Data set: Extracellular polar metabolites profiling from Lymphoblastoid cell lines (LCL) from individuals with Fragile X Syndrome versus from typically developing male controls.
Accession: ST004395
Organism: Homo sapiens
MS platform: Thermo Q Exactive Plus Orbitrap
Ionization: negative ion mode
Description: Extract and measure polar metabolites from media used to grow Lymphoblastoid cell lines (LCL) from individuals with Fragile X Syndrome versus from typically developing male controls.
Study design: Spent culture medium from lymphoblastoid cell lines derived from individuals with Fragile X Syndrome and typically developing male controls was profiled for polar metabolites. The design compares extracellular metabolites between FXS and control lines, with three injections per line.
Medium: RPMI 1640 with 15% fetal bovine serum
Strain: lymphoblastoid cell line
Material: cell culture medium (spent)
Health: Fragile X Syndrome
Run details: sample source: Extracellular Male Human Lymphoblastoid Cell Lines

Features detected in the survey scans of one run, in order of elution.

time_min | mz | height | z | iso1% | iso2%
8.11 | 177.077 | 2.2e5 | - | - | -
8.11 | 116.024 | 1.8e5 | - | - | -
8.11 | 177.040 | 1.4e5 | - | - | -
8.11 | 160.062 | 1.4e5 | - | - | -
8.11 | 365.090 | 1.2e5 | - | - | -
8.11 | 94.028 | 1.2e5 | - | - | -
8.11 | 196.062 | 1.2e5 | - | - | -
8.11 | 161.082 | 1.1e5 | - | - | -
8.11 | 265.148 | 1.1e5 | - | - | -
8.11 | 139.050 | 1.1e5 | - | - | -
8.11 | 401.076 | 1.1e5 | - | - | -
8.11 | 146.054 | 1.0e5 | - | - | -
8.11 | 200.057 | 1.0e5 | - | - | -
8.11 | 156.056 | 1.0e5 | - | - | -
8.11 | 166.061 | 9.7e4 | - | - | -
8.11 | 197.021 | 8.9e4 | - | - | -
8.11 | 205.072 | 8.9e4 | - | - | -
8.11 | 138.030 | 8.7e4 | - | - | -
8.11 | 110.043 | 8.1e4 | - | - | -
8.11 | 213.078 | 8.0e4 | - | - | -
8.11 | 185.046 | 7.7e4 | - | - | -
8.11 | 191.093 | 7.6e4 | - | - | -
8.11 | 170.046 | 7.0e4 | - | - | -
8.11 | 110.071 | 6.6e4 | - | - | -
8.11 | 175.024 | 6.6e4 | - | - | -
8.11 | 229.976 | 5.5e4 | - | - | -
8.11 | 84.950 | 5.1e4 | - | - | -
8.11 | 328.117 | 4.3e4 | - | - | -
8.11 | 481.001 | 2.1e5 | - | - | -
8.11 | 417.188 | 9.4e4 | 1 | 23 | -
8.11 | 488.003 | 6.1e4 | - | - | -
8.11 | 387.152 | 4.3e4 | - | - | -
8.13 | 171.005 | 3.7e5 | - | - | -
8.13 | 162.048 | 3.2e5 | - | - | -
8.13 | 399.131 | 2.9e5 | - | - | -
8.13 | 99.007 | 2.8e5 | - | - | -
8.13 | 424.032 | 2.5e5 | - | - | -
8.13 | 155.065 | 2.3e5 | - | - | -
8.13 | 72.992 | 2.1e5 | - | - | -
8.13 | 97.028 | 2.0e5 | - | - | -
8.13 | 111.007 | 1.8e5 | - | - | -
8.13 | 486.000 | 1.5e5 | - | - | -
8.13 | 256.095 | 1.2e5 | - | - | -
8.13 | 239.140 | 1.2e5 | - | - | -
8.13 | 225.061 | 1.0e5 | - | - | -
8.13 | 228.990 | 1.0e5 | - | - | -
8.13 | 298.102 | 9.9e4 | - | - | -
8.13 | 144.037 | 8.7e4 | - | - | -
8.13 | 269.088 | 8.4e4 | - | - | -
8.13 | 176.038 | 8.4e4 | - | - | -
8.13 | 268.104 | 7.9e4 | - | - | -
8.13 | 247.059 | 6.9e4 | - | - | -
8.13 | 110.974 | 6.5e4 | - | - | -
8.13 | 312.172 | 6.2e4 | - | - | -
8.13 | 139.003 | 5.6e4 | - | - | -
8.13 | 224.065 | 5.3e4 | - | - | -
8.13 | 164.071 | 5.2e4 | - | - | -
8.13 | 239.115 | 5.2e4 | - | - | -
8.13 | 259.963 | 4.7e4 | - | - | -
8.14 | 548.173 | 3.4e5 | 1 | 25 | -
8.14 | 484.000 | 2.3e5 | - | - | -
8.14 | 398.135 | 8.0e4 | - | - | -
8.16 | 100.932 | 3.5e5 | - | - | -
8.16 | 93.044 | 8.2e4 | - | - | -
8.16 | 205.052 | 7.6e4 | - | - | -
8.16 | 304.071 | 7.5e4 | - | - | -
8.16 | 78.958 | 6.5e4 | - | - | -
8.16 | 444.086 | 5.1e4 | - | - | -
8.16 | 140.071 | 5.1e4 | - | - | -
8.16 | 385.116 | 9.1e4 | 1 | 15 | -
8.16 | 367.086 | 8.8e4 | - | - | -
8.18 | 115.039 | 2.1e5 | - | - | -
8.18 | 129.018 | 2.0e5 | - | - | -
8.18 | 141.018 | 1.6e5 | - | - | -
8.18 | 213.186 | 8.2e4 | - | - | -
8.18 | 90.043 | 7.6e4 | - | - | -
8.18 | 402.165 | 7.4e4 | - | - | -
8.18 | 127.002 | 5.0e4 | - | - | -
8.18 | 400.135 | 4.8e4 | - | - | -
8.18 | 241.094 | 4.3e4 | - | - | -
8.18 | 367.081 | 1.4e5 | 1 | 12 | -
8.18 | 239.064 | 1.0e5 | - | - | -
8.18 | 322.113 | 9.2e4 | - | - | -
8.18 | 466.165 | 5.8e4 | - | - | -
8.20 | 237.124 | 4.1e5 | - | - | -
8.20 | 121.028 | 3.1e5 | - | - | -
8.20 | 83.012 | 3.0e5 | - | - | -
8.20 | 276.987 | 2.8e5 | 1 | 10 | 8
8.20 | 114.027 | 2.6e5 | - | - | -
8.20 | 73.028 | 2.3e5 | - | - | -
8.20 | 165.018 | 2.0e5 | - | - | -
8.20 | 346.056 | 1.8e5 | - | - | -
8.20 | 445.083 | 1.8e5 | - | - | -
8.20 | 227.992 | 1.7e5 | 1 | 13 | -
8.20 | 280.980 | 1.1e5 | - | - | -
8.20 | 205.035 | 8.8e4 | - | - | -
8.20 | 227.064 | 6.8e4 | - | - | -
8.20 | 97.057 | 6.6e4 | - | - | -
8.21 | 307.115 | 3.4e5 | 1 | 15 | 10
8.21 | 403.102 | 6.5e4 | - | - | -
8.23 | 79.956 | 2.1e5 | - | - | -
8.23 | 159.029 | 1.7e5 | - | - | -
8.23 | 554.158 | 1.2e5 | - | - | -
8.23 | 300.120 | 1.2e5 | - | - | -
8.23 | 123.008 | 9.4e4 | - | - | -
8.23 | 102.026 | 9.0e4 | - | - | -
8.23 | 335.095 | 8.9e4 | 1 | 29 | -
8.23 | 357.152 | 8.5e4 | - | - | -
8.23 | 385.092 | 8.1e4 | - | - | -
8.23 | 303.982 | 6.8e4 | - | - | -
8.23 | 126.010 | 6.3e4 | - | - | -
8.23 | 189.040 | 6.0e4 | - | - | -
8.23 | 124.011 | 6.0e4 | - | - | -
8.23 | 138.018 | 5.9e4 | - | - | -
8.23 | 127.075 | 4.4e4 | - | - | -
8.23 | 555.155 | 2.5e5 | 1 | 20 | -
8.23 | 304.978 | 1.7e5 | 1 | 27 | -
8.25 | 122.035 | 3.5e5 | - | - | -
8.25 | 218.067 | 3.2e5 | - | - | -
8.25 | 267.048 | 2.1e5 | - | - | -
8.25 | 173.082 | 2.0e5 | - | - | -
8.25 | 173.046 | 1.9e5 | - | - | -
8.25 | 242.960 | 1.6e5 | - | - | -
8.25 | 187.072 | 1.3e5 | - | - | -
8.25 | 495.116 | 1.2e5 | - | - | -
8.25 | 227.104 | 1.1e5 | - | - | -
8.25 | 229.084 | 9.4e4 | - | - | -
8.25 | 165.077 | 8.7e4 | - | - | -
8.25 | 535.157 | 7.5e4 | 1 | 25 | -
8.25 | 267.100 | 7.4e4 | - | - | -
8.25 | 217.072 | 6.6e4 | - | - | -
8.25 | 162.892 | 6.2e4 | - | - | -
8.25 | 663.167 | 4.8e4 | - | - | -
8.25 | 258.099 | 4.6e4 | - | - | -
8.25 | 231.099 | 4.6e4 | - | - | -
8.25 | 271.095 | 4.5e4 | - | - | -
8.25 | 365.136 | 4.4e4 | 1 | 29 | -
8.25 | 128.071 | 4.2e4 | - | - | -
8.25 | 270.111 | 4.1e4 | - | - | -
8.26 | 259.057 | 7.8e4 | - | - | -
8.26 | 381.085 | 5.8e4 | - | - | -
8.26 | 450.005 | 4.2e4 | - | - | -
8.27 | 133.051 | 4.0e5 | - | - | -
8.27 | 99.044 | 2.9e5 | - | - | -
8.27 | 137.035 | 2.0e5 | - | - | -
8.27 | 193.035 | 1.9e5 | - | - | -
8.27 | 110.035 | 1.8e5 | - | - | -
8.27 | 145.116 | 1.7e5 | - | - | -
8.27 | 458.126 | 1.5e5 | 1 | 20 | -
8.27 | 453.005 | 8.7e4 | - | - | -
8.27 | 96.055 | 8.6e4 | - | - | -
8.27 | 356.051 | 8.5e4 | - | - | -
8.27 | 168.040 | 8.3e4 | - | - | -
8.27 | 140.045 | 7.4e4 | - | - | -
8.27 | 110.043 | 7.1e4 | - | - | -
8.27 | 220.083 | 5.7e4 | - | - | -
8.27 | 203.020 | 5.0e4 | - | - | -
8.27 | 334.115 | 4.5e4 | - | - | -
8.27 | 447.007 | 4.4e4 | - | - | -
8.28 | 382.104 | 3.0e5 | - | - | -
8.28 | 494.118 | 1.7e5 | - | - | -
8.28 | 495.164 | 1.3e5 | 1 | 25 | 11
8.28 | 661.171 | 1.1e5 | 1 | 36 | -
8.30 | 481.164 | 2.7e5 | 1 | 18 | -
8.30 | 110.023 | 2.0e5 | - | - | -
8.30 | 97.039 | 1.9e5 | - | - | -
8.30 | 94.003 | 1.3e5 | - | - | -
8.30 | 315.101 | 1.3e5 | - | - | -
8.30 | 108.055 | 1.2e5 | - | - | -
8.30 | 152.045 | 1.1e5 | - | - | -
8.30 | 459.170 | 1.0e5 | 1 | 23 | 18
8.30 | 134.071 | 1.0e5 | - | - | -
8.30 | 126.055 | 9.1e4 | - | - | -
8.30 | 257.078 | 8.8e4 | - | - | -
8.30 | 151.050 | 7.5e4 | - | - | -
8.30 | 103.039 | 6.8e4 | - | - | -
8.30 | 451.005 | 6.3e4 | - | - | -
8.30 | 178.061 | 6.2e4 | - | - | -
8.30 | 110.999 | 6.0e4 | - | - | -
8.30 | 358.047 | 5.2e4 | - | - | -
8.30 | 137.046 | 4.9e4 | - | - | -
8.30 | 460.110 | 6.5e4 | - | - | -
8.30 | 627.221 | 4.0e4 | - | - | -
8.30 | 475.147 | 4.0e4 | - | - | -
8.32 | 186.078 | 3.8e5 | - | - | -
8.32 | 105.045 | 3.4e5 | - | - | -
8.32 | 189.077 | 2.8e5 | - | - | -
8.32 | 333.111 | 2.8e5 | - | - | -
8.32 | 108.019 | 2.8e5 | - | - | -
8.32 | 150.066 | 2.7e5 | - | - | -
8.32 | 493.120 | 2.7e5 | - | - | -
8.32 | 121.040 | 2.5e5 | - | - | -
8.32 | 177.077 | 2.5e5 | - | - | -
8.32 | 162.066 | 2.4e5 | - | - | -
8.32 | 146.035 | 2.4e5 | - | - | -
8.32 | 124.050 | 2.4e5 | - | - | -
8.32 | 314.117 | 2.4e5 | - | - | -
8.32 | 93.008 | 2.3e5 | - | - | -
8.32 | 198.078 | 2.3e5 | - | - | -
8.32 | 187.062 | 2.1e5 | - | - | -
